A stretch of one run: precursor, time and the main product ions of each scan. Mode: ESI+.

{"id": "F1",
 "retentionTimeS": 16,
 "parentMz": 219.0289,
 "peak_list": [[219.027,100],[204.086,3],[201.023,4],[195.024,5],[177.062,17],[177.030,5],[149.993,21],[104.109,44],[84.045,4]]}

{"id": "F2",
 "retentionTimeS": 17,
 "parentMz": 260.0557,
 "peak_list": [[260.056,100],[244.120,3],[216.127,5],[169.099,3],[155.077,4],[148.003,6],[146.082,3],[144.104,4],[140.107,2],[132.105,7],[132.076,5],[130.084,2],[126.066,3],[118.085,2]]}

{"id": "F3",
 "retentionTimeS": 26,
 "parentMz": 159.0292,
 "peak_list": [[159.029,100],[155.124,3],[140.051,3],[135.001,3],[133.052,3],[129.105,3],[127.988,3],[113.968,2],[113.077,5],[103.056,3],[100.080,6],[97.969,4],[87.055,3],[84.045,3]]}

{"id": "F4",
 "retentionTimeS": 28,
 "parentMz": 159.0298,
 "peak_list": [[159.029,100],[142.071,4],[141.057,3],[135.007,4],[130.065,2],[129.105,3],[126.130,2],[113.965,4],[113.072,4],[111.045,2],[101.064,3],[101.024,2],[100.078,5],[83.048,2]]}

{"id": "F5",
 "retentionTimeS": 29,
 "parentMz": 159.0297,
 "peak_list": [[159.029,100],[140.087,4],[113.966,5],[113.072,5],[101.062,2],[100.077,5],[99.026,2],[98.974,1],[94.979,2],[84.081,2]]}

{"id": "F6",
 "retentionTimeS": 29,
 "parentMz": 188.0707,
 "peak_list": [[188.070,100],[183.976,13],[177.008,14],[169.129,10],[144.103,11],[143.120,10],[142.084,11],[130.049,42],[128.067,16],[123.006,17],[114.043,15],[112.115,10],[91.060,10],[86.098,14]]}

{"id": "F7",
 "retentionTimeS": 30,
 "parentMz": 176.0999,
 "peak_list": [[176.100,100],[160.084,9],[159.078,98],[158.085,13],[152.037,11],[149.020,7],[131.039,6],[130.087,53],[130.051,38],[129.106,12],[118.921,6],[116.071,11],[113.074,13],[84.044,10]]}

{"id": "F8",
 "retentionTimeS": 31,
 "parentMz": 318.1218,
 "peak_list": [[316.183,6],[316.141,38],[188.066,15],[183.087,8],[182.082,63],[166.087,7],[165.057,28],[159.029,7],[143.030,6],[138.048,15],[137.047,100],[136.075,22],[132.102,6],[123.046,8]]}

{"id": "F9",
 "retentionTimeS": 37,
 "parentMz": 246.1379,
 "peak_list": [[246.135,33],[230.114,6],[229.123,24],[228.122,10],[218.141,7],[200.128,16],[184.102,6],[183.117,7],[182.125,5],[151.149,4],[115.037,11],[113.035,100],[86.096,17],[84.051,5]]}

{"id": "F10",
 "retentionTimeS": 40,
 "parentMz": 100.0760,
 "peak_list": [[100.076,100],[100.050,11]]}

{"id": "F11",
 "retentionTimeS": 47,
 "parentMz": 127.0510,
 "peak_list": [[127.048,100],[109.046,10],[108.011,9],[102.972,8],[99.005,8],[84.959,21],[84.042,8],[82.065,8],[76.981,6]]}

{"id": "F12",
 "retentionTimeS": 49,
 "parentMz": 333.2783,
 "peak_list": [[333.281,72],[331.266,86],[331.175,10],[313.137,8],[273.146,16],[264.030,10],[231.025,9],[183.109,9],[180.132,8],[172.063,9],[166.087,69],[129.104,10],[121.082,12],[120.082,100]]}

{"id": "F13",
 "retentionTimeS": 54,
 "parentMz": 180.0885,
 "peak_list": [[180.092,100],[164.068,13],[162.074,44],[161.073,8],[159.971,14],[157.973,36],[147.115,10],[145.047,27],[143.116,16],[136.079,47],[122.056,11],[107.085,14],[98.977,12],[97.968,14]]}

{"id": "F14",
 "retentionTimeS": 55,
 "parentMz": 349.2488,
 "peak_list": [[347.262,77],[347.230,56],[347.191,53],[334.282,49],[334.147,49],[333.284,87],[329.179,51],[301.193,49],[216.145,47],[202.067,100],[175.115,86],[170.042,50],[126.091,67],[86.093,71]]}

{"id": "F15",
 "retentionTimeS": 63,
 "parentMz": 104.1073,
 "peak_list": [[104.108,100],[95.053,7],[77.037,4]]}

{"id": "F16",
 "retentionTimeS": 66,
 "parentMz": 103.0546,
 "peak_list": [[103.055,100],[85.064,5]]}

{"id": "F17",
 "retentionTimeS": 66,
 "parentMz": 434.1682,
 "peak_list": [[434.172,11],[272.112,4],[269.090,17],[138.052,5],[137.047,100]]}

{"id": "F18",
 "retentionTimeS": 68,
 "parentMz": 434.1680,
 "peak_list": [[434.163,16],[269.089,18],[138.050,4],[137.047,100]]}

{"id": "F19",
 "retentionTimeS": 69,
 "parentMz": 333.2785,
 "peak_list": [[333.279,39],[331.263,32],[227.109,5],[167.091,8],[166.089,100],[149.060,9],[147.075,4],[131.054,7],[121.084,10],[120.082,80],[84.083,9]]}

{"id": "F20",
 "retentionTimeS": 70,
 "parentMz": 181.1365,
 "peak_list": [[181.135,100],[165.106,23],[164.090,12],[159.972,13],[155.089,9],[153.139,17],[148.057,11],[143.886,18],[141.959,14],[141.115,11],[136.077,18],[98.977,9],[98.080,10],[97.971,16]]}

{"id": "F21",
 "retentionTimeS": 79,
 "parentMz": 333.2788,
 "peak_list": [[333.278,58],[331.263,45],[313.133,5],[232.126,4],[168.092,5],[167.090,7],[166.088,100],[159.079,5],[157.134,4],[149.058,5],[131.053,6],[120.082,51],[98.062,4],[86.096,8]]}

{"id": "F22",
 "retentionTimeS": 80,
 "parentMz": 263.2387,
 "peak_list": [[263.241,100],[247.247,19],[246.140,14],[245.238,17],[245.169,19],[209.096,19],[166.087,20],[159.049,14],[142.036,15],[137.129,24],[133.100,19],[123.118,18],[122.070,17],[120.081,21]]}

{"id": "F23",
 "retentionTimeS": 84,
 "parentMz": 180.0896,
 "peak_list": [[180.088,100],[165.069,18],[165.054,14],[162.076,50],[159.019,13],[158.074,24],[158.012,21],[153.107,12],[151.014,13],[145.049,13],[145.026,15],[127.038,14],[126.056,12],[95.058,20]]}

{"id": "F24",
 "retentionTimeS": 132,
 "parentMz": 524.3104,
 "peak_list": [[524.310,100],[522.250,14],[521.315,6],[521.254,10],[315.177,11],[314.173,88],[308.201,5],[217.119,49],[217.089,7],[211.145,12],[199.115,4],[183.150,15],[136.077,8],[86.097,6]]}

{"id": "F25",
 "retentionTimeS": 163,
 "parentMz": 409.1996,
 "peak_list": [[409.200,100],[407.207,35],[297.169,17],[296.163,28],[274.166,16],[273.161,31],[246.133,40],[231.079,19],[228.130,17],[200.131,32],[183.076,27],[174.093,29],[110.072,19],[86.097,25]]}

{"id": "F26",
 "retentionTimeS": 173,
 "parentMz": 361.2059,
 "peak_list": [[361.208,100],[359.208,13],[359.159,16],[307.185,14],[247.148,15],[245.130,17],[238.134,12],[217.133,15],[216.127,14],[215.123,12],[213.124,17],[166.086,17],[120.082,15],[116.071,19]]}

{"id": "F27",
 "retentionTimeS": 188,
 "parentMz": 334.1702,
 "peak_list": [[334.171,100],[332.184,14],[317.193,11],[315.205,11],[289.138,10],[288.172,11],[261.129,14],[227.126,11],[206.085,12],[200.153,11],[137.052,10],[122.030,10],[120.082,13],[93.072,12]]}

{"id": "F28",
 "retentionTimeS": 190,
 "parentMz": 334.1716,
 "peak_list": [[334.171,100],[332.174,12],[299.141,16],[288.168,29],[195.144,12],[191.124,11],[191.075,11],[179.143,12],[176.072,13],[172.136,24],[171.119,17],[147.116,18],[144.066,12],[86.097,27]]}

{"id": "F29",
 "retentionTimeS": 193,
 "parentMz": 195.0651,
 "peak_list": [[195.063,100],[193.145,10],[192.128,6],[179.112,6],[166.127,7],[165.151,9],[151.118,8],[150.091,27],[148.109,7],[135.046,14],[119.087,9],[109.025,17],[93.070,13],[86.097,7]]}

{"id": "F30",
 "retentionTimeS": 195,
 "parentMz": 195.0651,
 "peak_list": [[195.064,100],[193.136,6],[192.954,5],[192.131,5],[181.131,5],[178.128,4],[153.106,5],[152.133,4],[151.111,5],[135.047,16],[131.090,5],[120.081,10],[109.026,5],[83.051,4]]}

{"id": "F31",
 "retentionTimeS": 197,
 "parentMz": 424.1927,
 "peak_list": [[424.187,27],[422.168,5],[304.178,17],[303.174,100],[248.122,5],[238.119,5],[196.137,7],[181.108,7],[180.104,88],[162.096,7],[124.077,5],[120.082,8],[116.077,7],[86.097,6]]}

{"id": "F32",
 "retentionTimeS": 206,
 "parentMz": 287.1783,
 "peak_list": [[287.176,100],[285.214,8],[269.139,11],[262.161,10],[256.097,9],[251.156,9],[229.120,8],[223.158,8],[194.132,11],[162.104,9],[151.088,8],[128.070,12],[116.077,12],[111.042,8]]}

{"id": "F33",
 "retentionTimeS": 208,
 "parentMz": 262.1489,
 "peak_list": [[262.150,100],[243.219,9],[216.148,12],[202.097,6],[193.139,7],[176.110,6],[156.075,6],[155.088,14],[123.117,8],[122.026,9],[120.083,7],[95.051,6],[84.084,6],[81.070,10]]}

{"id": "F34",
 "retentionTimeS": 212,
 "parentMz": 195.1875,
 "peak_list": [[195.186,100],[193.073,4],[192.123,6],[171.065,4],[160.114,4],[159.050,5],[156.103,5],[152.132,6],[149.102,4],[135.038,4],[134.997,4],[134.083,5],[120.083,9],[89.043,5]]}

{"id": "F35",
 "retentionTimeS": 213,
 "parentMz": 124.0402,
 "peak_list": [[124.040,100],[96.044,3]]}

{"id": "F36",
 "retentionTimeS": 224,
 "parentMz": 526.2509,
 "peak_list": [[524.325,12],[524.284,9],[524.236,9],[523.374,14],[523.311,8],[389.207,8],[280.238,9],[279.235,33],[245.131,9],[217.134,11],[150.060,100],[133.033,14],[129.107,8],[120.083,9]]}

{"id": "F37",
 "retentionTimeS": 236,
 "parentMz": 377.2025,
 "peak_list": [[363.163,34],[295.228,90],[277.217,100],[277.130,71],[259.120,49],[227.125,19],[179.145,27],[173.083,49],[163.112,22],[161.131,18],[155.072,32],[151.113,25],[99.082,32],[95.089,22]]}

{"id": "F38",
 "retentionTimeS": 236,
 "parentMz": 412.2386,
 "peak_list": [[410.281,17],[410.231,17],[410.199,13],[394.229,13],[392.209,12],[295.226,56],[280.238,15],[279.233,100],[277.218,39],[195.141,10],[151.117,21],[149.135,13],[133.102,12],[120.080,10]]}

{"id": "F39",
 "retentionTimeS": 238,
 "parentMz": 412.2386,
 "peak_list": [[412.237,24],[410.257,25],[410.199,17],[395.286,14],[375.214,12],[303.188,13],[296.235,19],[295.233,100],[280.235,16],[279.230,72],[277.219,60],[189.114,38],[179.149,13],[171.110,12]]}

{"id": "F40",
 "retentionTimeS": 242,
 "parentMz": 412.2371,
 "peak_list": [[412.237,40],[410.246,38],[377.211,17],[359.195,17],[296.236,20],[295.228,89],[279.235,100],[278.223,18],[277.215,88],[273.189,18],[189.114,40],[171.103,32],[136.078,20],[123.080,17]]}

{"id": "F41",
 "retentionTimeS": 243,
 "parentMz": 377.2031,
 "peak_list": [[375.232,17],[357.241,15],[296.234,16],[295.227,69],[278.220,19],[277.217,99],[245.140,100],[227.132,18],[189.116,16],[179.145,33],[161.133,23],[151.113,21],[133.101,23],[99.082,20]]}

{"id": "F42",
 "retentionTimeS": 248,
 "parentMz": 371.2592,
 "peak_list": [[371.259,100],[369.275,21],[369.217,42],[355.269,28],[354.251,26],[353.246,41],[351.232,39],[305.105,22],[273.197,21],[256.135,20],[253.164,19],[163.118,26],[119.090,22],[86.095,19]]}

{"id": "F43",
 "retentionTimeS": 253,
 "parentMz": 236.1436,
 "peak_list": [[236.143,100],[223.133,20],[219.152,16],[203.157,7],[180.130,11],[179.130,7],[172.010,6],[142.124,21],[140.025,12],[136.052,15],[135.116,6],[124.108,9],[96.021,10],[80.048,12]]}

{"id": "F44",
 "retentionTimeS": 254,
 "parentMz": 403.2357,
 "peak_list": [[403.234,70],[388.288,100],[387.255,58],[385.237,25],[371.262,59],[369.243,42],[353.255,59],[335.241,35],[308.227,52],[239.178,32],[211.151,25],[209.135,24],[197.133,23],[105.071,26]]}

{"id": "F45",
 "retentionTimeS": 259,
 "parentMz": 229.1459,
 "peak_list": [[229.146,100],[224.000,14],[211.131,19],[209.063,18],[205.047,12],[193.137,11],[186.955,11],[177.133,16],[165.134,16],[155.110,12],[148.121,14],[133.104,23],[124.118,27],[84.079,14]]}

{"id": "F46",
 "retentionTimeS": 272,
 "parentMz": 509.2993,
 "peak_list": [[507.353,13],[507.318,9],[507.276,9],[506.347,20],[506.314,19],[506.250,8],[492.336,8],[474.318,9],[455.255,9],[215.144,8],[214.130,13],[213.126,100],[203.054,8],[187.148,12]]}

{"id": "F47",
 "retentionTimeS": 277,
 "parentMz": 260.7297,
 "peak_list": [[251.729,51],[250.718,100],[243.222,98],[243.190,59],[242.210,43],[241.101,60],[233.203,43],[231.020,44],[201.153,46],[166.122,48],[161.135,70],[153.135,44],[147.119,63],[133.105,53]]}

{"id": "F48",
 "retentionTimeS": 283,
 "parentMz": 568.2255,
 "peak_list": [[566.387,11],[546.214,35],[545.212,100],[528.205,16],[527.200,79],[509.189,17],[448.256,14],[447.243,48],[430.233,11],[429.233,46],[412.224,19],[411.226,85],[393.210,26],[355.261,14]]}

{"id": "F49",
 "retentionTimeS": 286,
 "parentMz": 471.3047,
 "peak_list": [[471.309,100],[469.321,16],[469.264,10],[469.235,13],[455.278,11],[372.216,13],[371.222,31],[355.260,13],[331.188,15],[324.218,17],[219.141,14],[209.127,14],[202.110,26],[171.122,14]]}

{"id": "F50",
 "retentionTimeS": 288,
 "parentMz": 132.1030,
 "peak_list": [[132.101,100],[87.097,11],[86.095,96]]}

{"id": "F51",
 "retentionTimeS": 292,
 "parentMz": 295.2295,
 "peak_list": [[295.234,100],[278.221,37],[277.220,59],[271.149,33],[244.139,22],[234.779,22],[223.121,33],[205.112,33],[203.146,26],[165.127,31],[161.131,28],[125.096,33],[123.125,22],[97.100,51]]}

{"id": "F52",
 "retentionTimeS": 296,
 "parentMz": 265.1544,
 "peak_list": [[263.246,23],[263.153,29],[254.149,94],[242.138,44],[233.133,84],[231.130,20],[224.127,100],[222.107,17],[215.117,34],[206.115,57],[146.107,17],[145.102,21],[145.070,19],[93.069,22]]}

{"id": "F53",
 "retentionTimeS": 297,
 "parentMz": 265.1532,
 "peak_list": [[263.148,29],[255.154,23],[253.146,29],[246.143,23],[242.134,37],[236.140,33],[233.122,30],[224.127,100],[221.074,31],[215.125,42],[189.047,23],[170.081,26],[155.072,24],[81.069,26]]}

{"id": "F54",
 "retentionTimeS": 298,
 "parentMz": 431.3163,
 "peak_list": [[429.283,67],[429.228,37],[414.305,37],[413.311,60],[373.275,47],[356.277,33],[355.264,100],[207.142,26],[161.135,51],[147.117,22],[146.029,19],[133.102,23],[119.087,30],[107.089,20]]}

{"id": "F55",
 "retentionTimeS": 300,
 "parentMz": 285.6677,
 "peak_list": [[274.164,23],[272.164,32],[263.152,17],[260.148,44],[251.140,17],[242.138,35],[233.131,21],[225.127,24],[224.128,100],[215.122,36],[206.116,38],[197.111,16],[192.090,14],[164.079,15]]}

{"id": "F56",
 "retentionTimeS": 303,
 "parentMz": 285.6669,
 "peak_list": [[272.159,23],[263.157,30],[260.149,53],[254.148,14],[251.144,26],[242.138,37],[233.134,42],[226.127,20],[224.128,100],[215.121,38],[196.094,16],[157.102,16],[131.089,16],[129.072,18]]}

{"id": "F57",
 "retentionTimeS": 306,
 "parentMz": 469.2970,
 "peak_list": [[466.258,24],[465.254,87],[457.787,46],[448.259,19],[447.245,100],[446.280,20],[429.233,58],[428.275,38],[419.265,28],[411.226,23],[410.763,21],[410.261,47],[373.278,26],[355.265,59]]}

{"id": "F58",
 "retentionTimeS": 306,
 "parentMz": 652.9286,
 "peak_list": [[641.924,8],[633.915,7],[633.417,25],[632.914,52],[632.417,100],[465.255,28],[447.243,25],[430.246,6],[429.231,15],[411.226,6],[374.278,6],[373.272,7],[356.271,7],[355.267,28]]}

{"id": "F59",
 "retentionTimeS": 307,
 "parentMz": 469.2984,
 "peak_list": [[466.257,25],[465.254,100],[448.247,32],[447.244,91],[437.276,32],[429.233,48],[419.765,21],[419.269,43],[411.221,26],[410.764,33],[410.261,28],[373.274,24],[356.266,23],[355.265,80]]}

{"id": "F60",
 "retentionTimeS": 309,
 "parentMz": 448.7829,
 "peak_list": [[447.248,80],[445.270,25],[437.272,48],[436.768,22],[428.260,29],[419.770,25],[411.226,31],[410.264,24],[402.306,23],[392.250,31],[373.274,41],[356.272,24],[355.262,100],[177.126,26]]}

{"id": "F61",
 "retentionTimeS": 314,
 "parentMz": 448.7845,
 "peak_list": [[447.266,64],[447.251,72],[446.785,68],[446.278,100],[437.778,43],[437.282,27],[436.770,27],[436.270,35],[429.230,52],[428.270,26],[410.257,25],[389.271,22],[355.265,24],[353.247,29]]}

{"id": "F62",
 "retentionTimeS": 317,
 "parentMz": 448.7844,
 "peak_list": [[447.272,86],[447.238,45],[446.781,68],[446.280,100],[437.754,36],[437.271,81],[436.265,50],[430.239,28],[429.231,74],[428.271,25],[411.222,39],[389.271,28],[145.102,25],[133.065,39]]}

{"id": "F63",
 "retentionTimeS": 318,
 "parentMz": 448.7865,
 "peak_list": [[447.250,100],[446.781,28],[446.282,63],[446.243,15],[438.285,21],[437.276,84],[429.229,44],[428.270,29],[419.270,23],[411.228,15],[390.266,19],[159.120,30],[137.047,21],[133.067,21]]}

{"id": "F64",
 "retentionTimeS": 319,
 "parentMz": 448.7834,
 "peak_list": [[447.250,100],[446.781,21],[446.284,81],[437.778,27],[437.274,73],[436.273,22],[429.233,39],[428.273,48],[414.301,36],[410.769,21],[410.262,27],[355.269,25],[137.049,24],[133.066,23]]}

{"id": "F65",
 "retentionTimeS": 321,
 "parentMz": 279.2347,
 "peak_list": [[236.838,37],[234.149,100],[228.150,20],[179.146,24],[177.128,25],[161.133,24],[149.137,22],[137.134,28],[135.081,31],[132.049,19],[109.101,39],[107.092,26],[95.085,45],[81.070,51]]}

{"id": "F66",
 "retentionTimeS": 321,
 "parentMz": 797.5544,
 "peak_list": [[391.288,22],[390.271,16],[389.270,49],[387.255,10],[374.281,14],[373.273,42],[372.262,33],[371.260,100],[370.239,9],[356.266,9],[355.266,52],[354.254,14],[353.250,61],[337.253,10]]}

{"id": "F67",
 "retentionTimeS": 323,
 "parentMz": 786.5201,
 "peak_list": [[429.268,6],[426.323,18],[424.305,10],[378.232,24],[377.229,12],[373.272,23],[371.261,11],[356.267,7],[355.265,21],[319.226,9],[301.217,14],[296.261,8],[280.237,19],[279.234,100]]}

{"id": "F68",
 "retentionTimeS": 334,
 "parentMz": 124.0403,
 "peak_list": [[124.087,18],[124.040,100],[123.858,2],[123.055,14]]}

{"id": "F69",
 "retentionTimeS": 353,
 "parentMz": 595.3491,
 "peak_list": [[595.349,15],[593.334,10],[470.268,5],[305.187,14],[304.177,9],[303.173,44],[181.106,10],[180.104,100]]}

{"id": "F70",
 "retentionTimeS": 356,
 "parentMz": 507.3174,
 "peak_list": [[507.320,100],[505.345,26],[505.279,18],[504.317,26],[490.298,7],[489.309,16],[473.336,6],[415.264,10],[279.236,6],[213.169,6],[203.109,6],[137.048,67],[118.090,15],[116.073,9]]}

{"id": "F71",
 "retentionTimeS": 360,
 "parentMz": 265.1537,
 "peak_list": [[258.139,60],[254.146,100],[253.204,77],[241.135,75],[224.128,75],[208.057,65],[197.170,63],[175.156,79],[175.069,71],[159.091,65],[137.056,75],[129.140,71],[122.032,58],[120.094,69]]}

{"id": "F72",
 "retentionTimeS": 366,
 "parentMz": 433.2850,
 "peak_list": [[433.283,94],[431.319,8],[415.323,10],[415.272,23],[415.213,17],[298.139,7],[297.134,16],[281.145,9],[159.118,7],[137.047,100],[135.081,19],[133.066,39],[120.087,7],[119.086,29]]}

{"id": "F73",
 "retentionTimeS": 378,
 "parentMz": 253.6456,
 "peak_list": [[245.137,32],[245.107,36],[239.177,35],[233.136,51],[232.127,36],[224.125,100],[219.071,48],[184.116,32],[174.077,48],[169.066,37],[160.083,48],[150.065,35],[139.117,38],[121.069,37]]}

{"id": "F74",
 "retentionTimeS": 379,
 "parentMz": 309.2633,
 "peak_list": [[292.202,56],[291.201,61],[265.254,100],[263.241,80],[201.171,80],[153.128,52],[145.107,89],[136.128,56],[135.122,64],[129.073,72],[125.142,57],[121.106,55],[95.082,65],[83.085,68]]}

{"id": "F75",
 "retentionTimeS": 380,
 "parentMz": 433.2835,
 "peak_list": [[433.281,100],[429.232,21],[415.273,17],[411.264,47],[411.223,15],[410.764,74],[410.261,100],[402.258,18],[401.754,16],[401.254,29],[392.250,56],[355.264,17],[137.048,84],[133.066,80]]}

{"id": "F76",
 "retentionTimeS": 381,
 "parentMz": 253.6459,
 "peak_list": [[244.177,31],[239.093,47],[236.164,30],[233.130,30],[231.088,25],[227.143,36],[224.127,100],[215.119,32],[196.093,66],[195.088,39],[183.033,25],[169.078,37],[133.100,25],[133.068,41]]}

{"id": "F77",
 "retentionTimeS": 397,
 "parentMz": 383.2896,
 "peak_list": [[383.288,100],[381.268,20],[367.251,36],[329.253,22],[293.215,44],[199.150,14],[171.119,15],[147.118,18],[145.102,24],[131.085,14],[121.102,14],[117.076,19],[107.084,17],[84.083,15]]}

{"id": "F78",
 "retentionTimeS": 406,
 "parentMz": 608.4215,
 "peak_list": [[608.420,100],[599.921,8],[468.278,7],[467.268,19],[450.260,7],[449.255,36],[447.242,7],[432.255,13],[431.248,40],[413.234,26],[395.231,13],[358.287,20],[357.282,86],[339.274,7]]}

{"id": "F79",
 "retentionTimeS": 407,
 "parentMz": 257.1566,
 "peak_list": [[244.148,22],[243.141,48],[237.146,39],[234.140,100],[233.137,23],[226.143,37],[225.134,52],[216.132,64],[207.123,43],[204.107,22],[197.100,37],[181.054,28],[178.099,30],[170.080,23]]}

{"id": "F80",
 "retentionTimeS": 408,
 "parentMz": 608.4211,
 "peak_list": [[608.422,100],[599.913,8],[599.415,9],[467.270,19],[450.263,18],[449.258,52],[432.256,8],[431.250,39],[414.243,13],[413.238,31],[395.229,11],[358.285,23],[357.281,83],[275.205,7]]}

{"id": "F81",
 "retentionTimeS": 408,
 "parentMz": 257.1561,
 "peak_list": [[246.150,92],[245.820,19],[243.151,29],[234.142,47],[234.115,20],[228.141,30],[226.132,15],[225.136,100],[197.103,17],[175.149,20],[161.136,30],[149.133,14],[130.046,29],[79.053,27]]}

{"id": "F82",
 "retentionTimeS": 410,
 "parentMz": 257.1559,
 "peak_list": [[246.153,28],[234.136,54],[225.134,100],[219.088,15],[217.078,17],[207.065,17],[206.116,12],[193.095,12],[180.091,24],[177.087,19],[174.077,16],[170.082,15],[163.153,12],[81.067,12]]}

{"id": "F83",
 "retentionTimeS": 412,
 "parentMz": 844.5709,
 "peak_list": [[455.340,10],[454.335,31],[454.281,4],[453.282,26],[452.278,100],[449.284,5],[434.269,9],[357.282,4],[312.266,11],[311.261,51],[184.077,5]]}

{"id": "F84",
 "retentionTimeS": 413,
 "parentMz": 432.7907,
 "peak_list": [[431.247,71],[421.789,10],[421.282,79],[414.319,16],[414.240,22],[413.240,57],[412.779,50],[412.276,100],[403.271,40],[396.314,12],[395.223,12],[358.285,22],[357.280,96],[215.180,11]]}

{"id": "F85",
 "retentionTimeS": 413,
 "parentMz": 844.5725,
 "peak_list": [[455.353,6],[454.332,20],[453.284,16],[452.279,100],[449.291,7],[435.273,5],[434.268,7],[397.313,4],[357.281,6],[312.264,9],[311.260,41]]}

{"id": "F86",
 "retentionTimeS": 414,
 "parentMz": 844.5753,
 "peak_list": [[455.342,6],[454.342,20],[454.292,7],[453.281,25],[452.279,100],[449.292,10],[434.264,7],[410.329,12],[399.294,6],[397.313,6],[357.280,26],[318.299,6],[312.265,7],[311.260,32]]}

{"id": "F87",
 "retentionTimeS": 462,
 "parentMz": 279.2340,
 "peak_list": [[279.234,100],[257.140,17],[253.189,18],[240.105,18],[238.112,15],[228.980,19],[210.973,14],[209.155,22],[154.944,32],[136.934,15],[121.106,19],[118.920,17],[95.087,24],[86.096,13]]}

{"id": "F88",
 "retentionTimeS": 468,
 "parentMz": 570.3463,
 "peak_list": [[570.349,48],[534.330,5],[517.317,11],[516.309,34],[389.305,10],[220.040,6],[185.079,5],[184.075,100],[176.093,8],[158.084,18],[125.001,8],[122.062,14],[104.107,7]]}

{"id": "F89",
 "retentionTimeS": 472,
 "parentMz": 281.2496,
 "peak_list": [[281.251,57],[266.283,72],[263.242,71],[257.145,71],[245.228,45],[228.980,75],[210.974,70],[198.971,59],[184.076,100],[172.956,83],[154.944,89],[136.935,70],[104.109,57],[81.070,52]]}

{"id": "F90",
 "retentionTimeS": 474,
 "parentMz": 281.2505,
 "peak_list": [[266.289,43],[264.245,57],[263.240,77],[222.232,43],[210.972,84],[190.959,43],[184.074,88],[172.956,67],[153.129,68],[136.929,100],[125.134,48],[111.119,62],[109.100,61],[104.108,48]]}

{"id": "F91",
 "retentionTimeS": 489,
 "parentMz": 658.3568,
 "peak_list": [[658.358,25],[640.341,10],[622.334,8],[605.325,22],[604.327,65],[342.310,7],[341.309,60],[202.073,8],[185.067,9],[184.063,56],[167.054,13],[166.052,100],[122.061,8],[120.046,19]]}

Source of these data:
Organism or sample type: Mus musculus
Mass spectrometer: maXis
Preparation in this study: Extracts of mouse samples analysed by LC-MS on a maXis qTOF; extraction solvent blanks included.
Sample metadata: model: MUP-uPA; genotype: Cd8a knockout
Data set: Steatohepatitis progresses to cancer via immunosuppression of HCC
